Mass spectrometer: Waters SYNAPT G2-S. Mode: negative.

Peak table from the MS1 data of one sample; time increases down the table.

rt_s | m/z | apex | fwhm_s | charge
72 | 156.066 | 1.2e3 | 4 | -
72 | 187.024 | 1.2e3 | 6 | -
72 | 227.104 | 9.6e2 | 7 | -
72 | 309.107 | 6.2e2 | 5 | -
72 | 109.028 | 2.8e2 | 21 | -
73 | 204.981 | 3.7e3 | 5 | -
73 | 402.995 | 3.6e3 | 4 | -
73 | 218.066 | 3.0e3 | 6 | -
73 | 440.084 | 2.9e3 | 3 | -
73 | 647.140 | 2.9e3 | 3 | -
73 | 170.045 | 1.9e3 | 4 | -
73 | 170.082 | 1.8e3 | 4 | -
73 | 329.052 | 1.6e3 | 4 | -
73 | 622.189 | 7.3e2 | 3 | -
73 | 254.067 | 7.1e2 | 6 | -
73 | 261.055 | 6.1e2 | 4 | -
73 | 338.049 | 4.3e2 | 7 | -
73 | 279.018 | 4.2e2 | 11 | -
73 | 236.972 | 3.8e2 | 4 | -
73 | 365.044 | 3.5e2 | 6 | -
73 | 203.019 | 3.5e2 | 9 | -
74 | 493.084 | 3.3e3 | 4 | -
74 | 418.969 | 2.8e3 | 4 | -
74 | 222.991 | 2.4e3 | 4 | -
74 | 128.071 | 7.8e2 | 5 | -
74 | 226.036 | 4.0e2 | 4 | -
74 | 629.055 | 3.5e2 | 7 | -
74 | 299.925 | 3.0e2 | 10 | -
75 | 308.081 | 4.1e3 | 5 | 1
75 | 565.081 | 3.2e3 | 4 | -
75 | 162.022 | 3.1e3 | 7 | 1
75 | 184.061 | 2.8e3 | 4 | -
75 | 172.061 | 2.2e3 | 4 | -
75 | 204.087 | 1.8e3 | 4 | -
75 | 191.056 | 1.4e3 | 4 | -
75 | 230.067 | 1.2e3 | 5 | -
75 | 231.098 | 7.8e2 | 4 | -
75 | 136.040 | 5.8e2 | 5 | -
75 | 276.108 | 4.5e2 | 8 | -
75 | 176.935 | 2.9e2 | 15 | -
75 | 154.051 | 2.5e2 | 6 | -
76 | 175.024 | 3.7e3 | 5 | -
76 | 165.022 | 3.6e3 | 4 | -
76 | 188.986 | 3.1e3 | 5 | -
76 | 202.072 | 2.6e3 | 6 | -
76 | 167.035 | 2.5e3 | 6 | -
76 | 320.936 | 2.4e3 | 7 | -
76 | 362.050 | 2.1e3 | 3 | -
76 | 117.055 | 1.9e3 | 5 | -
76 | 336.910 | 1.8e3 | 7 | -
76 | 343.067 | 1.4e3 | 5 | -
76 | 183.027 | 1.2e3 | 6 | -
76 | 345.080 | 1.0e3 | 7 | -
76 | 233.060 | 9.4e2 | 4 | -
76 | 148.973 | 6.7e2 | 9 | -
76 | 470.091 | 3.7e2 | 9 | -
76 | 146.045 | 3.6e2 | 6 | -
76 | 109.030 | 3.5e2 | 6 | -
76 | 224.059 | 2.8e2 | 11 | -
76 | 543.916 | 2.6e2 | 9 | -
76 | 199.001 | 2.6e2 | 6 | -
76 | 367.026 | 2.2e2 | 8 | -
77 | 263.076 | 4.0e3 | 6 | 1
77 | 481.070 | 2.1e3 | 5 | -
77 | 657.098 | 1.7e3 | 5 | -
77 | 101.024 | 1.6e3 | 6 | -
77 | 243.098 | 1.6e3 | 7 | -
77 | 308.099 | 1.2e3 | 7 | -
77 | 158.925 | 9.1e2 | 9 | -
77 | 284.076 | 7.7e2 | 6 | -
77 | 298.954 | 7.6e2 | 8 | -
77 | 476.080 | 7.4e2 | 6 | -
77 | 139.039 | 6.7e2 | 7 | -
77 | 614.241 | 6.5e2 | 6 | -
77 | 217.988 | 6.1e2 | 7 | -
77 | 355.068 | 5.7e2 | 13 | -
77 | 158.082 | 4.6e2 | 6 | -
77 | 140.071 | 4.0e2 | 17 | -
77 | 491.006 | 3.6e2 | 11 | -
77 | 248.023 | 2.8e2 | 12 | -
77 | 124.017 | 2.5e2 | 7 | -
79 | 258.992 | 2.3e3 | 6 | -
79 | 263.023 | 1.2e3 | 8 | -
79 | 303.029 | 1.2e3 | 5 | -
79 | 384.979 | 9.9e2 | 4 | -
79 | 232.028 | 9.4e2 | 7 | -
79 | 231.991 | 8.6e2 | 14 | -
79 | 519.102 | 5.8e2 | 6 | -
79 | 313.055 | 5.8e2 | 8 | -
79 | 133.050 | 5.4e2 | 5 | -
79 | 325.016 | 5.2e2 | 8 | -
79 | 429.125 | 4.6e2 | 9 | -
79 | 295.129 | 4.5e2 | 9 | -
79 | 435.078 | 4.4e2 | 6 | -
79 | 166.976 | 3.7e2 | 7 | -
79 | 389.109 | 2.8e2 | 8 | -
79 | 549.050 | 2.4e2 | 11 | -
80 | 281.027 | 2.2e3 | 5 | -
80 | 383.120 | 2.2e3 | 7 | -
80 | 471.926 | 1.2e3 | 7 | -
80 | 250.039 | 1.2e3 | 8 | -
80 | 369.007 | 1.1e3 | 5 | -
80 | 130.087 | 7.8e2 | 7 | -
80 | 179.035 | 7.1e2 | 6 | -
80 | 260.077 | 5.0e2 | 9 | -
80 | 135.031 | 4.9e2 | 6 | -
80 | 338.089 | 2.3e2 | 6 | -
82 | 108.045 | 3.2e3 | 4 | -
82 | 186.077 | 3.1e3 | 6 | 1
82 | 142.087 | 1.1e3 | 6 | -
82 | 280.086 | 9.5e2 | 4 | -
82 | 114.092 | 8.3e2 | 5 | -
82 | 283.068 | 6.7e2 | 4 | -
82 | 273.061 | 5.7e2 | 6 | -
83 | 279.995 | 4.1e3 | 5 | -
83 | 248.971 | 1.5e3 | 4 | -
83 | 141.019 | 1.3e3 | 3 | -
83 | 184.062 | 1.0e3 | 4 | -
83 | 200.001 | 5.5e2 | 5 | -
83 | 154.014 | 5.4e2 | 5 | -
83 | 391.083 | 5.1e2 | 4 | -
83 | 110.024 | 3.8e2 | 4 | -
83 | 317.087 | 2.9e2 | 6 | -
84 | 252.055 | 3.6e3 | 3 | -
84 | 281.089 | 2.1e3 | 3 | -
84 | 238.083 | 1.8e3 | 4 | -
84 | 195.077 | 1.7e3 | 4 | -
84 | 193.036 | 1.5e3 | 4 | -
84 | 230.012 | 1.3e3 | 4 | -
84 | 269.125 | 1.2e3 | 5 | -
84 | 341.049 | 1.0e3 | 3 | -
84 | 169.014 | 9.2e2 | 6 | -
84 | 155.034 | 9.0e2 | 4 | -
84 | 439.019 | 4.0e2 | 7 | -
85 | 144.066 | 2.9e3 | 6 | -
85 | 326.052 | 2.6e3 | 3 | -
85 | 213.088 | 1.2e3 | 4 | -
85 | 178.051 | 8.8e2 | 7 | -
85 | 379.034 | 8.2e2 | 3 | -
85 | 202.018 | 5.1e2 | 6 | -
85 | 291.018 | 3.9e2 | 7 | -
85 | 177.067 | 3.7e2 | 4 | -
85 | 531.040 | 2.8e2 | 5 | -
86 | 535.168 | 1.5e3 | 4 | -
86 | 301.103 | 1.1e3 | 4 | -
86 | 278.070 | 1.0e3 | 8 | -
86 | 432.126 | 9.9e2 | 6 | -
86 | 254.991 | 7.9e2 | 12 | -
86 | 145.050 | 6.6e2 | 7 | -
86 | 532.038 | 6.0e2 | 4 | -
86 | 515.065 | 4.2e2 | 5 | -
86 | 283.093 | 2.7e2 | 4 | -
87 | 493.083 | 3.1e3 | 3 | -
87 | 170.045 | 2.0e3 | 5 | -
87 | 367.033 | 1.3e3 | 3 | -
87 | 210.038 | 1.1e3 | 8 | -
87 | 343.915 | 1.1e3 | 19 | -
87 | 332.089 | 8.0e2 | 5 | -
87 | 652.080 | 6.3e2 | 5 | -
87 | 342.084 | 6.0e2 | 5 | -
87 | 249.061 | 5.0e2 | 7 | -
87 | 185.045 | 4.9e2 | 6 | -
87 | 179.055 | 4.0e2 | 6 | -
87 | 202.108 | 3.2e2 | 6 | -
88 | 340.067 | 2.0e3 | 4 | -
88 | 205.071 | 1.8e3 | 4 | -
88 | 290.088 | 1.7e3 | 5 | -
88 | 232.029 | 1.7e3 | 7 | -
88 | 126.055 | 1.6e3 | 4 | -
88 | 172.098 | 1.3e3 | 6 | -
88 | 327.130 | 1.3e3 | 8 | -
88 | 334.114 | 1.3e3 | 6 | -
88 | 241.083 | 1.2e3 | 5 | -
88 | 250.039 | 1.0e3 | 5 | -
88 | 259.094 | 9.8e2 | 7 | -
88 | 141.055 | 8.1e2 | 7 | -
88 | 292.139 | 3.7e2 | 10 | -
88 | 330.131 | 2.8e2 | 8 | -
88 | 246.098 | 2.2e2 | 6 | -
90 | 174.077 | 4.4e3 | 5 | -
90 | 116.035 | 2.6e3 | 4 | -
90 | 313.057 | 1.6e3 | 7 | -
90 | 286.093 | 1.2e3 | 4 | -
90 | 398.145 | 1.1e3 | 5 | -
90 | 387.093 | 9.7e2 | 7 | -
90 | 469.544 | 3.3e2 | 9 | -
91 | 519.099 | 3.0e3 | 5 | -
91 | 277.997 | 2.6e3 | 6 | 1
91 | 305.044 | 2.3e3 | 6 | -
91 | 245.059 | 2.2e3 | 5 | -
91 | 219.077 | 2.1e3 | 3 | -
91 | 501.065 | 2.0e3 | 3 | -
91 | 241.046 | 1.0e3 | 6 | -
91 | 600.071 | 9.1e2 | 4 | -
91 | 353.108 | 6.6e2 | 6 | -
91 | 479.085 | 4.3e2 | 5 | -
91 | 335.098 | 4.0e2 | 8 | -
91 | 417.103 | 2.5e2 | 14 | -
92 | 265.093 | 4.3e3 | 5 | 1
92 | 213.088 | 4.1e3 | 4 | -
